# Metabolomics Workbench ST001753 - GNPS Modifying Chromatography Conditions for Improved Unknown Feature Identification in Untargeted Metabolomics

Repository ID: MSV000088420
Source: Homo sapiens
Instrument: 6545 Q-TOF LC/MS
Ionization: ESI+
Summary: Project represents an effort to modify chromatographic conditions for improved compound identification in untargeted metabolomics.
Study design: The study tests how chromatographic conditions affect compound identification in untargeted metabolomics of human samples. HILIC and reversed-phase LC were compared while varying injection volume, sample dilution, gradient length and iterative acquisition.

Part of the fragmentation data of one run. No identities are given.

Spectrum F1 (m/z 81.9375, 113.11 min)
(42.6053;496);(67.0830;955);
(67.5366;999)

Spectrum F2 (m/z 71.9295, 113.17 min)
(42.0344;421);(42.3370;47);
(44.0504;611);(55.0537;62);
(55.9349;999);(55.9565;130);
(57.0579;577);(57.0922;25);
(70.0645;135);(71.9289;993)

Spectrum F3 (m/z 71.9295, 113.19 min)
(42.0346;359);(44.0502;698);
(53.0383;215);(53.0589;21);
(55.0538;69);(55.9352;366);
(55.9579;150);(56.0492;243);
(57.0585;179);(70.0644;50);
(71.9287;999)

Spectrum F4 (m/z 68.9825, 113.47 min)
(40.4942;507);(62.4828;999)

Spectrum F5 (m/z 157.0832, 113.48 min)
(51.9397;221);(52.9473;159);
(55.9365;192);(56.9421;193);
(56.9664;221);(57.9342;560);
(69.9587;267);(70.9409;841);
(72.9372;632);(72.9850;296);
(74.9336;170);(82.9617;675);
(83.9291;867);(86.0596;526);
(96.9374;916);(97.9430;268);
(120.9526;999);(138.9489;605)

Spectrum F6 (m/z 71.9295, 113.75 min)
(40.1670;35);(40.9872;164);
(42.0347;370);(43.0552;43);
(43.9523;282);(44.0501;760);
(55.0545;326);(55.8932;23);
(55.9344;357);(55.9574;16);
(56.0503;541);(70.0647;210);
(71.9294;999)

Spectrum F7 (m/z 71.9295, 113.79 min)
(42.0335;197);(44.0499;999);
(44.0742;41);(55.0561;129);
(55.9342;353);(55.9575;69);
(57.0578;137);(71.9292;494)

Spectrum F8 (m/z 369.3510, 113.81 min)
(80.0586;224);(81.0703;547);
(83.0855;147);(85.0621;191);
(95.0841;154);(109.1009;465);
(121.1011;146);(135.1164;414);
(137.1279;172);(147.1168;812);
(149.1293;147);(161.1296;378);
(173.1340;164);(175.1474;469);
(243.2099;159);(247.2402;142);
(257.2237;310);(369.3551;999)

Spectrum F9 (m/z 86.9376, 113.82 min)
(42.9670;243);(44.0489;248);
(53.9385;158);(55.9342;82);
(56.9439;409);(69.9341;999);
(70.9424;678)

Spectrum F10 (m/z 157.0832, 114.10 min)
(52.9485;999);(53.9401;265);
(56.9654;253);(72.9869;240);
(83.9300;315);(92.9677;537);
(96.9398;632);(98.9761;468);
(109.9684;718);(116.9741;134);
(124.9514;59);(138.9609;696)

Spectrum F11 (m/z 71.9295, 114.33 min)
(42.0339;789);(43.9522;236);
(44.0500;999);(44.2297;43);
(53.0399;24);(55.0538;167);
(55.0689;26);(55.9346;651);
(56.0484;41);(57.0557;149);
(57.1798;43);(58.0648;72);
(70.0637;85);(71.9296;395)

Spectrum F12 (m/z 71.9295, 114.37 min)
(40.0856;35);(40.1340;28);
(42.0340;296);(43.0181;54);
(44.0501;999);(44.1467;35);
(44.9928;106);(55.0548;275);
(55.9347;782);(55.9560;151);
(56.0473;148);(57.0581;322);
(69.9363;94);(70.0641;205);
(71.9287;790)

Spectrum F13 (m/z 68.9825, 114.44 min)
(41.0215;735);(42.0329;387);
(55.9342;999);(68.9846;189)

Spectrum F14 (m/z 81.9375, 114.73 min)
(77.0379;999);(79.0553;507);
(81.9359;298)

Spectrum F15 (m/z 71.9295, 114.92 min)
(40.0965;34);(40.5268;143);
(42.0340;803);(42.0593;19);
(44.0499;857);(44.0568;564);
(44.2096;46);(45.5678;60);
(53.2402;47);(55.0549;539);
(55.9346;743);(55.9569;725);
(55.9832;36);(56.0493;776);
(56.9652;197);(70.0633;137);
(71.9300;999)

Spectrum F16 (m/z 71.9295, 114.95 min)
(42.0342;227);(44.0128;30);
(44.0501;999);(44.6736;42);
(55.0541;256);(55.9349;645);
(55.9569;158);(56.0499;337);
(57.0586;71);(70.0651;28);
(71.9286;484)

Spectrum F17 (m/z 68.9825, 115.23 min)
(42.0344;999);(52.9403;296)

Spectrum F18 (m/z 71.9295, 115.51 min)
(42.0343;999);(42.0599;34);
(43.0425;308);(44.0504;724);
(44.3966;21);(55.0534;39);
(55.9350;166);(55.9558;160);
(57.0558;22);(70.0643;91);
(71.9306;613)

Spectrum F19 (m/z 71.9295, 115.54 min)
(40.1189;38);(40.1940;56);
(42.0343;365);(43.9530;33);
(44.0506;999);(53.0390;38);
(55.0547;113);(55.9347;295);
(55.9573;83);(57.0567;157);
(71.9294;434)

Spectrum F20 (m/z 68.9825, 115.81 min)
(40.4934;999);(40.5182;43);
(65.9653;177)

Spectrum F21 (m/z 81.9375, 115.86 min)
(49.9450;500);(67.0420;999)

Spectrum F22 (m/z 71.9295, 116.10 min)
(42.0337;568);(44.0503;999);
(44.1974;31);(53.9405;35);
(55.0554;207);(55.9345;59);
(55.9558;24);(56.0491;145);
(57.0570;63);(71.9287;629)

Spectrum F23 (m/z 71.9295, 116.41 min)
(41.0712;60);(42.0347;999);
(43.9523;127);(44.0496;775);
(44.1582;20);(44.5428;63);
(55.0548;135);(55.9343;238);
(55.9575;52);(56.0488;140);
(57.0569;402);(70.0641;85);
(71.9298;791)

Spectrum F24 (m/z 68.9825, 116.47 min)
(40.4936;965);(41.0395;999);
(55.9342;231);(65.9643;717)

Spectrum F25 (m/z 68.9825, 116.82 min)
(40.9893;484);(41.0394;999);
(42.0348;638);(53.0401;273)

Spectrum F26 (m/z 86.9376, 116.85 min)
(41.0399;327);(41.0657;21);
(42.9669;170);(56.9424;174);
(57.9318;75);(58.9412;123);
(59.9317;324);(69.0694;230);
(69.9339;999);(70.9416;194);
(86.9353;217)

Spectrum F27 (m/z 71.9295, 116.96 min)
(41.0391;127);(42.0336;305);
(44.0499;999);(55.9347;197);
(55.9550;34);(56.0497;372);
(57.0114;52);(57.0585;459);
(70.0662;149);(71.9299;550)

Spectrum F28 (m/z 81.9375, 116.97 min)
(41.0381;999);(49.9868;274);
(53.9398;638);(55.0198;514);
(55.0432;33);(79.9437;632)

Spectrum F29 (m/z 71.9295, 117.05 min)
(42.0341;495);(44.0501;999);
(44.2554;53);(47.5938;54);
(53.9396;211);(55.0540;73);
(55.9348;244);(55.9553;49);
(56.0493;269);(56.6988;49);
(57.0574;344);(71.9301;512)

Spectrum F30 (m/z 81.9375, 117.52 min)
(40.9882;999);(53.0383;355);
(54.9476;561)
